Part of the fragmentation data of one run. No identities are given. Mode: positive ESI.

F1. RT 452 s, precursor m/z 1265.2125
226.1188:120
245.1135:357
340.1622:154
342.1819:118
455.2660:138
583.3250:464
635.3522:121
653.3629:236
827.4307:999
828.4339:254

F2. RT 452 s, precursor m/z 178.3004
94.1023:999
147.9945:971
148.0920:955
165.0372:950
171.0319:872

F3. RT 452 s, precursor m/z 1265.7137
226.1186:133
245.1131:442
340.1619:191
455.2656:152
583.3248:473
584.3282:194
653.3627:246
654.3658:124
827.4308:999
828.4335:626

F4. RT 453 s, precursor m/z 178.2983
55.0172:815
72.9359:999
74.0293:867
87.1208:931

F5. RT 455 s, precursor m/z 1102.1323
120.0807:110
199.1078:132
227.1027:276
229.1184:146
342.1816:119
344.1820:902
455.2659:159
583.3248:390
926.4993:999
927.5018:388

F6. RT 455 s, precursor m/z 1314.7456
226.1185:132
227.1026:124
340.1620:128
344.1820:416
455.2659:125
583.3248:357
635.3515:131
653.3626:241
926.4995:999
927.5031:288

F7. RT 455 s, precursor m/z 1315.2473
226.1185:194
227.1027:189
340.1618:220
344.1821:630
455.2662:176
583.3250:376
584.3287:184
653.3622:222
926.5003:999
927.5032:704

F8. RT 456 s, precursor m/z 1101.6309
199.1076:90
217.1335:106
227.1028:148
344.1819:611
583.3246:256
638.3514:88
926.4998:999
933.5411:76
1032.6108:78
1101.6147:145

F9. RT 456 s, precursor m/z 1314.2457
120.0806:115
217.1337:113
227.1028:110
340.1620:116
344.1821:371
455.2662:142
583.3251:312
653.3631:178
926.4995:999
1025.5675:110

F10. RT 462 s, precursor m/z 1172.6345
120.0806:105
245.1287:72
342.1818:106
455.2656:113
583.3245:180
800.4714:68
827.4310:462
928.5305:334
1073.5673:64
1172.6354:999

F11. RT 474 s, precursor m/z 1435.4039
129.1023:237
796.3766:139
1000.8244:147
1385.9250:149
1423.7079:154
1426.8761:167
1429.7594:153
1431.1079:159
1433.6230:243
1433.8381:999

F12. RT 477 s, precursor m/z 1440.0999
129.1021:999
259.0915:478
1001.1534:556
1427.0087:562
1434.5592:505
1437.0233:710
1437.2388:718
1437.4375:601
1437.6331:584
1438.3878:925

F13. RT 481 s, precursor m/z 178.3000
55.0045:24
94.0650:93
117.0571:28
136.1119:999

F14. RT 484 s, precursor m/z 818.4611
120.0811:204
199.1085:262
236.9924:208
344.1813:439
427.2689:224
455.2645:218
473.2763:999
679.9857:220
710.4233:535
736.2056:239

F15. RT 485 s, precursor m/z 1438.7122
209.2114:253
212.8152:236
583.3360:270
596.1985:241
822.4296:272
899.0154:346
1054.7404:322
1367.7609:274
1435.8669:999
1436.9468:357

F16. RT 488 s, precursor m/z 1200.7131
270.2411:76
393.0338:74
489.1957:80
575.5919:93
649.3442:108
712.8319:86
762.4239:175
790.0905:86
916.0577:81
1200.7104:999

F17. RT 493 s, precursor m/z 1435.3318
129.1021:534
240.1343:497
1284.2004:699
1423.5983:520
1428.4154:611
1430.3262:571
1431.2751:609
1432.7019:999
1433.0897:611
1433.7126:688

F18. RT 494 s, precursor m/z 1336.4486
120.0804:718
129.1022:999
1272.4792:886
1273.6270:803
1318.3767:968
1330.0819:844
1331.1747:819
1333.5708:872
1334.6720:700
1334.8898:773

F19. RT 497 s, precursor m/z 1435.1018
1074.9423:554
1197.7485:703
1325.9155:531
1422.9561:555
1423.6389:527
1427.7083:557
1430.5624:999
1432.2351:511
1432.4167:651
1433.5867:748

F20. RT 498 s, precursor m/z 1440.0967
129.1023:612
980.6968:679
1001.1689:833
1022.3150:575
1420.0043:791
1433.0707:999
1435.3031:713
1436.3741:684
1437.0510:917
1437.2424:967

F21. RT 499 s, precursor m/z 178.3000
56.0668:917
64.0321:970
87.0588:932
119.9613:928
153.9353:999

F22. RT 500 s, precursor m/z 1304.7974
244.1294:209
455.2643:299
553.3335:166
554.3328:505
653.4042:166
667.4178:311
865.5541:685
1061.6733:619
1106.6614:231
1304.7948:999

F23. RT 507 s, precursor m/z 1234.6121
137.1765:29
359.2066:51
613.3033:24
939.5764:23
977.5131:61
1120.5745:51
1135.4225:26
1145.6027:149
1217.5874:185
1234.6150:999

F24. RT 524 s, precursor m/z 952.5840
229.1550:999
360.1960:193
513.3499:73
547.3911:76
557.3763:129
575.3876:139
706.4280:268
724.4379:208
934.5762:524
952.5871:327

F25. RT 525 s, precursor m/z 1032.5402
229.1546:911
319.2467:121
360.1949:228
537.3713:125
557.3741:222
706.4262:314
724.4345:275
890.5428:152
934.5729:943
952.5825:999

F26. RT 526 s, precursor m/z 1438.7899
129.1021:249
137.0744:241
323.7902:296
366.6592:260
997.5214:302
1359.5577:369
1429.2804:512
1436.2532:553
1436.4446:336
1437.2466:999

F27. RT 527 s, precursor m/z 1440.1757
362.3014:594
649.9973:551
713.3285:554
907.3233:574
1420.1019:656
1427.1530:629
1433.8612:671
1437.3036:881
1437.4875:999
1438.3672:883

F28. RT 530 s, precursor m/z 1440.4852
192.1067:310
395.8457:294
645.1678:340
707.8768:310
1298.9956:318
1354.1139:364
1412.8569:311
1425.7206:362
1436.0157:488
1438.8486:999

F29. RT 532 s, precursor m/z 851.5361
229.1551:999
360.1964:94
446.3450:100
529.3833:65
577.3858:166
579.3663:71
605.3811:189
623.3915:205
833.5293:461
851.5402:414

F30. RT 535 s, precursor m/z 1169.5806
171.2177:470
398.0526:514
506.3175:599
587.8351:521
623.6063:488
957.0270:534
1150.8616:597
1157.5081:999
1167.5504:721
1168.0132:932

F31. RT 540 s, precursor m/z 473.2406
80.9479:999
415.2825:52
437.2643:672
473.2409:773

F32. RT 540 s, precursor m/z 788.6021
162.1050:174
201.9785:169
214.9649:178
357.2784:550
358.2821:999
359.2849:748
360.2891:214
390.0806:192
485.8790:192
596.3557:184

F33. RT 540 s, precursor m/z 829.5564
419.2538:12
437.2644:999
478.2910:32
829.5570:215

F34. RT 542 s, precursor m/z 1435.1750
201.1266:454
550.0508:497
1126.2277:619
1149.3357:468
1325.8175:530
1425.1588:508
1430.5038:999
1431.6086:755
1432.2538:619
1433.3462:594

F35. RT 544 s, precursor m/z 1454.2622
148.0051:536
201.1338:523
257.8551:609
472.1493:722
599.9363:758
781.2068:833
1423.5796:766
1431.2557:903
1445.7175:889
1451.8033:999

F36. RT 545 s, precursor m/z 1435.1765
176.1278:422
188.0202:420
347.0669:503
680.8049:493
817.0554:514
1161.4144:618
1360.1843:588
1428.3284:738
1432.3961:999
1433.6740:923

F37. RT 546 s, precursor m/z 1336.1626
726.7964:523
1242.9800:865
1287.4635:559
1313.6453:632
1313.7972:942
1315.5201:863
1329.6627:660
1333.4375:738
1334.3107:999
1334.6014:538

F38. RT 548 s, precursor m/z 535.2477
94.9616:27
94.9934:25
123.9037:25
142.9385:999
305.2686:27
322.0264:30
484.4572:29
500.3987:32
535.2479:359

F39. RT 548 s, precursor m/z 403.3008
93.0698:122
95.0854:124
107.0853:117
121.1012:86
133.1015:89
135.1170:172
147.0818:124
186.1153:92
215.1797:126
403.3006:999

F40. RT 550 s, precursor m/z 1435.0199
177.8281:284
267.0751:386
268.0042:346
358.2661:351
361.0964:330
391.1413:322
396.0546:378
494.9811:356
1213.8744:410
1432.4224:999

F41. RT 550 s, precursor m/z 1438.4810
469.5611:632
865.4068:629
992.1729:765
1034.2043:659
1092.2947:681
1243.5023:999
1300.4500:659
1431.6321:789
1434.4940:843
1436.7185:821

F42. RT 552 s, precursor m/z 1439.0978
203.8032:415
519.8615:415
1352.9850:688
1435.3939:647
1436.0693:549
1436.2581:439
1436.4812:999
1437.3214:651
1437.5883:541
1439.1016:793

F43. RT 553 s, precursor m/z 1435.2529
464.4376:543
1151.3926:570
1162.6951:553
1422.4749:675
1431.0072:695
1431.6205:641
1432.1853:553
1433.3049:999
1433.4960:561
1433.7032:924

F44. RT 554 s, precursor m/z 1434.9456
253.0175:418
270.7106:485
506.1134:425
568.2114:384
787.4017:442
1218.2494:440
1251.6562:552
1337.2635:436
1364.4048:999
1434.9247:656

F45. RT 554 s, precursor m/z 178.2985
66.0079:868
111.0573:999
120.0414:923

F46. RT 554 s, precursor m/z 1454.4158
196.7653:472
218.1325:482
448.2514:569
485.3524:462
1255.5870:509
1396.0378:993
1447.6920:568
1451.4138:772
1451.8090:999
1452.6656:822

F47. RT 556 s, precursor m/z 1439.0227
273.2333:310
830.0266:326
1010.3817:306
1430.0918:474
1433.0059:373
1433.8868:347
1436.0223:360
1436.4124:330
1437.2146:497
1437.4086:999

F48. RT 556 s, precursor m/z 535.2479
142.9384:999
417.2008:10
535.2485:384

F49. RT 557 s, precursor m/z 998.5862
120.9844:137
122.8947:156
130.9335:192
152.0750:147
223.1096:169
326.1980:213
375.3053:999
410.3416:308
559.9344:225
763.8613:227

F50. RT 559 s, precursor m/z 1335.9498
141.9799:475
222.8202:557
273.0655:539
340.2655:595
938.4125:687
1126.4596:817
1275.5854:999
1332.5552:710

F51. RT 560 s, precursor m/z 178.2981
50.0052:857
62.9183:920
132.0809:999
137.9389:832

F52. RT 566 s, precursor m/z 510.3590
95.0856:45
107.0853:51
161.1331:46
189.0920:48
219.1024:134
298.2605:45
386.2357:51
420.2979:54
458.3154:161
476.3253:999

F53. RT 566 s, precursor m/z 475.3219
93.0699:566
95.0854:566
107.0853:600
134.1044:651
161.1330:789
189.0921:624
216.1822:739
218.9571:677
219.1025:999
458.3154:913

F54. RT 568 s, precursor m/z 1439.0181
305.1016:519
312.0639:510
532.3307:496
542.4953:510
723.8834:528
1113.3768:565
1309.0282:999
1334.2284:760
1434.9821:590
1436.4023:566

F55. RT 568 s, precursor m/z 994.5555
117.0708:57
161.1323:31
175.1480:27
355.2794:288
373.2900:999
390.3167:36
391.3006:117
408.3271:982
426.3376:54
506.2945:33

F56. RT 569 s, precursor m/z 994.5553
117.0712:90
355.2804:280
356.2838:145
373.2910:999
374.2944:538
375.2977:264
391.3017:143
408.3282:999
409.3315:548
410.3346:253

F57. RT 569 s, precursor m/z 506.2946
95.0855:39
117.0710:98
135.1168:41
147.1168:44
149.1325:38
161.1325:50
355.2801:291
373.2907:999
391.3015:39
408.3279:233

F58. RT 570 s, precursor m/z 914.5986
117.0710:47
355.2805:258
373.2910:999
388.8762:43
391.3006:94
408.3283:670
426.3383:66
451.1117:37
487.1442:43
569.8586:39

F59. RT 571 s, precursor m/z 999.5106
145.9431:11
207.8766:14
251.7341:12
309.7872:13
317.0535:14
395.2731:36
413.2835:999
431.2936:20
530.4240:14

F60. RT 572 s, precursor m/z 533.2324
142.9384:999
413.2826:30
533.2329:376

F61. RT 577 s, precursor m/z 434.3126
98.9492:20
167.1942:19
191.8508:15
220.9789:22
260.9862:21
376.2602:122
397.9857:17
430.3456:18
434.3132:999

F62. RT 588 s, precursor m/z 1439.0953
804.1575:705
811.4565:588
1061.5684:539
1238.8448:999
1368.9883:645
1426.0804:827
1430.7921:669
1431.0303:730
1434.1038:562
1437.2781:639

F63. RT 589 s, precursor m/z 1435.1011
406.9863:271
469.5014:269
807.3738:256
1094.0795:270
1178.6008:341
1243.1024:305
1326.7440:999
1330.2882:312
1401.2593:539
1430.7860:321

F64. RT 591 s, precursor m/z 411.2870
210.8247:26
261.1521:25
307.6887:29
411.2864:999

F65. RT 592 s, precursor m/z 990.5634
105.8822:61
111.9511:76
198.9226:102
232.7807:108
260.8794:99
371.2946:999
406.3317:700
494.8558:110
553.9894:120
576.3486:111

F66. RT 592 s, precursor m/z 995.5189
99.0280:61
200.0701:99
297.7463:89
389.7907:90
411.2868:999
471.1969:111
511.6776:110
611.5248:104

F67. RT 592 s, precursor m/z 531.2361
71.0375:41
71.0535:45
142.0472:51
142.9384:999
154.1959:48
184.2079:50
259.8587:51
453.1346:43
455.1608:43
456.1162:49

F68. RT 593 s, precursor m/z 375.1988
179.0524:162
180.0557:113
196.0871:57
211.0787:151
212.0820:132
288.1133:70
303.1369:59
320.1395:126
344.1760:599
359.1995:999

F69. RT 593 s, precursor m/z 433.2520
107.0653:18
114.8766:20
179.0529:29
185.7824:18
211.0791:26
343.1731:170
351.8990:19
358.1967:134
375.1721:39
375.1995:999

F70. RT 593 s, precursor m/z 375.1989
141.0169:72
180.0554:65
181.0476:320
197.0788:107
212.0815:100
213.0737:273
289.1048:95
321.1310:165
345.1689:540
360.1930:999

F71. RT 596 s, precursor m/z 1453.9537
129.1010:391
156.9883:494
188.1048:677
277.2680:588
817.6575:577
1255.1860:814
1452.0942:999

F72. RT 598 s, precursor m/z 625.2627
149.0233:31
242.8700:31
395.4749:29
406.8562:32
573.1966:36
607.5732:36
625.2629:999

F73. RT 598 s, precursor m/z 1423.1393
177.1744:269
198.1057:275
230.8566:265
276.2665:321
291.2712:278
390.7191:344
433.7283:289
440.8590:271
706.7524:311
1316.3375:999

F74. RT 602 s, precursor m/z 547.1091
80.0667:31
119.0854:122
120.0888:53
132.9048:999
159.9322:29
219.9764:29
236.9503:29
373.2587:35
416.2140:42
547.1085:92

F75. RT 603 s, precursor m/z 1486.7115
174.0866:515
317.3298:500
422.8759:466
529.3979:590
536.6906:581
597.2942:467
1062.2275:630
1151.4266:678
1414.2549:999
1482.0652:570

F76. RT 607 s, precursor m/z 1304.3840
129.1668:338
215.9831:386
288.7422:427
330.7094:381
369.1881:445
400.3584:461
441.7858:452
458.1744:402
1189.1309:999
1195.2643:506

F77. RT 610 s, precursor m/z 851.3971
185.0219:79
186.0672:88
273.7010:80
274.9786:86
353.8309:83
400.3637:97
430.4061:78
437.1934:999
495.7070:99
659.8857:104

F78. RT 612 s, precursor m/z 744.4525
87.0445:151
89.0602:747
105.0705:853
121.0655:999
133.0868:802
147.0815:186
177.1132:428
269.1554:367
727.4303:566
744.4574:714

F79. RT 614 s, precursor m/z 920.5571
168.9762:575
180.9999:580
214.7531:541
249.7333:552
688.2057:589
702.3455:696
787.2460:645
797.5408:620
911.8142:619
920.5561:999

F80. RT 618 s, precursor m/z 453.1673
78.9666:40
80.0442:40
153.8613:41
257.0177:42
402.9681:49
453.1671:999

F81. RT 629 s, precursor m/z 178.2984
53.0681:999
98.0184:893
139.9255:930
153.0693:905

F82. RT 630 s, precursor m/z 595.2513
88.0919:595
149.0231:999
203.7822:574
262.0981:764
268.1808:634
289.7398:559
467.9871:666
510.1810:669
540.7310:693

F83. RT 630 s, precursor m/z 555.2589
86.9321:118
149.0233:999
204.1539:159
228.8492:149
235.0968:259
240.3026:141
256.0620:120
297.0468:122
321.1698:477
555.2596:254

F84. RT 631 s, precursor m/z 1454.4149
164.8669:225
300.0341:250
342.1804:293
349.2029:258
395.1214:288
456.4710:311
718.1636:288
788.5500:298
850.0390:306
1389.5377:999

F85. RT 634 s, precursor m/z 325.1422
132.0100:147
142.9383:710
186.8991:160
325.1419:999

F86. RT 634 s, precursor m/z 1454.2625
187.1458:965
314.8243:913
329.2694:907
479.3578:908
505.5999:981
507.7794:973
607.8058:939
647.4173:956
1312.4955:999
1417.4603:987

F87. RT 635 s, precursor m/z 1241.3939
126.0098:340
142.0415:382
371.1350:536
573.9625:567
919.1537:588
1192.4031:999

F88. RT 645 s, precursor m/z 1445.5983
125.0366:232
133.0969:235
207.0102:337
227.1866:384
307.9603:373
485.9888:362
633.3073:360
962.1851:451
1102.0298:424
1345.8717:999

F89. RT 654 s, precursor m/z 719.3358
122.0602:49
158.1422:53
208.2007:47
213.0939:44
267.8206:41
371.1655:852
371.1875:50
564.0823:45
719.3416:999

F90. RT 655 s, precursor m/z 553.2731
105.0334:175
279.2391:50
330.2132:45
365.9014:54
455.5163:43
495.1825:80
495.2202:999

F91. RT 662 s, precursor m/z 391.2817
99.8973:40
135.0992:43
207.8411:47
249.1769:48
297.2314:47
313.9466:49
391.2819:999

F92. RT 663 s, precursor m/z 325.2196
71.0854:105
75.9793:33
115.0973:34
130.0920:36
139.0209:62
195.0838:116
198.2232:32
202.8326:41
213.0945:67
325.2195:999

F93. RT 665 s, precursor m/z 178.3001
91.0540:999
95.8722:926
107.9542:933

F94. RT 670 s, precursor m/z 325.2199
62.9914:46
71.0854:89
118.0476:55
139.0213:84
195.0833:164
213.0940:68
218.0666:51
290.6894:64
322.3063:53
325.2193:999

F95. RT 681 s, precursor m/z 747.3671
83.0397:42
194.1425:17
385.1812:766
426.2079:100
509.8661:18
567.3813:18
587.5444:16
616.1396:19
742.0411:16
747.3724:999

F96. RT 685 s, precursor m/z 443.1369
80.9478:87
82.8939:41
310.9796:55
376.0435:53
385.1782:999
443.1380:70

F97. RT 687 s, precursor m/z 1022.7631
219.7547:36
274.7225:37
287.1452:37
309.7690:37
319.6956:43
347.0244:34
414.7253:33
520.5085:999
762.7328:128

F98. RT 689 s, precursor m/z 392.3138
65.0621:25
76.9936:27
86.0649:23
236.1619:121
250.1774:73
320.3209:24
354.1735:25
392.3140:999

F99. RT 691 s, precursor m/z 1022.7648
104.8936:23
187.8542:34
312.2864:33
322.0110:31
333.2820:33
357.2090:39
520.5087:999
534.5227:55
762.7321:139
810.3122:40

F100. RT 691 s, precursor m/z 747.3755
91.0785:51
114.9610:48
747.3795:999

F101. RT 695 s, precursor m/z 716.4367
89.0602:529
105.0706:999
131.0861:122
133.0868:403
177.1132:136
225.1290:307
373.2185:185
595.3531:386
699.4152:281
716.4363:149

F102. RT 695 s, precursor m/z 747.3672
83.0399:37
134.8471:17
149.8741:17
232.1579:16
245.1120:18
263.0024:18
385.1815:814
426.2079:75
494.1848:17
747.3728:999

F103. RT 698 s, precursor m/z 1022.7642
239.1532:28
269.2836:34
377.8486:32
502.4973:56
520.4642:38
520.5094:999
538.5219:41
762.7328:158
770.4667:34
901.8285:38

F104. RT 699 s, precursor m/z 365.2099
66.9091:21
199.2281:25
221.9068:23
227.8710:25
243.9446:24
257.1252:26
264.7402:23
358.9232:26
365.2103:999

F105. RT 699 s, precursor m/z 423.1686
79.0408:61
80.9477:103
115.8378:60
126.9835:63
134.8831:62
184.1254:61
365.2097:999
423.1683:163

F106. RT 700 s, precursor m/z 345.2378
62.9816:243
94.0694:42
103.0521:45
188.0707:41
233.0486:38
291.7054:39
345.2375:999

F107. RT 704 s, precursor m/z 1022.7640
411.1659:28
427.4573:30
453.2986:30
489.8068:28
502.4980:34
520.5100:999
520.5546:36
534.5233:47
538.5212:36
762.7343:143

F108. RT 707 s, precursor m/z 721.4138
83.0028:79
185.8522:79
209.0732:92
341.7008:89
343.2246:999
546.1025:85
606.5577:103
663.4594:764
679.6905:81
721.4141:218

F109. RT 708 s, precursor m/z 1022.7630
111.9298:17
118.0874:17
135.9290:18
417.4443:26
520.5096:999
534.5281:44
538.5210:31
602.8734:23
762.7344:108
876.5603:25

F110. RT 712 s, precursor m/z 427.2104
91.0767:47
142.9385:122
259.2616:46
259.8534:48
277.1224:59
311.7607:55
427.2099:999

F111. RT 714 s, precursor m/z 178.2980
61.0219:957
86.0994:999
114.1221:872
133.0649:934

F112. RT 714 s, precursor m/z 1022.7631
356.7737:23
434.2482:23
484.2231:20
520.5099:999
520.5548:37
534.5262:47
624.6740:26
761.6682:24
762.7344:116
989.7528:24

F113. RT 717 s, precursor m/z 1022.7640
397.0365:22
446.2688:25
502.5011:31
520.4641:24
520.5098:999
520.5549:28
534.5261:21
538.5203:26
762.7353:119
780.7304:19

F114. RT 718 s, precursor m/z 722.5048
89.0601:428
133.0868:517
177.1131:266
191.7804:188
291.2332:366
300.3414:180
503.0641:182
688.0745:206
705.4840:490
722.5101:999

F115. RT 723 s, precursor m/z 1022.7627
338.7226:21
457.9628:20
477.3861:22
502.4983:31
520.5098:999
520.5552:34
534.5266:30
538.5212:38
671.1745:27
762.7357:150

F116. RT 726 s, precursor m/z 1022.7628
245.2986:17
266.2837:20
502.4985:27
520.4645:31
520.5095:999
520.5547:29
534.5240:37
538.5203:51
762.7341:141
937.6336:20

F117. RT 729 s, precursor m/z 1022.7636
287.9929:15
448.8704:20
520.4635:27
520.5096:999
520.5541:31
534.5272:35
538.5223:21
727.9332:16
750.3286:20
762.7345:140

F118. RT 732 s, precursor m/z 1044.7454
125.0088:32
136.0541:46
159.0355:41
578.3776:54
784.7144:639
802.7270:146
940.9915:54
956.1260:67
1044.7429:999

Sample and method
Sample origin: Bifidobacterium longum
Acquired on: Orbitrap Fusion Lumos
Preparation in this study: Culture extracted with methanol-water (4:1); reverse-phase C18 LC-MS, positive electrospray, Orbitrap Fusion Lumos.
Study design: Bifidobacterium longum was grown for 8 hours with or without a bile salt hydrolase inhibitor (GR-7) and with cholic acid and deoxycholic acid. The study examines how inhibiting bile salt hydrolase changes the metabolome, with media and blank controls.
Time: 8 hours
Material: culture
Treatment: GR-7 (bile salt hydrolase inhibitor) with cholic acid and deoxycholic acid
Method: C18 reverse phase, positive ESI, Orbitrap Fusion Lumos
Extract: methanol-water (4:1)
Data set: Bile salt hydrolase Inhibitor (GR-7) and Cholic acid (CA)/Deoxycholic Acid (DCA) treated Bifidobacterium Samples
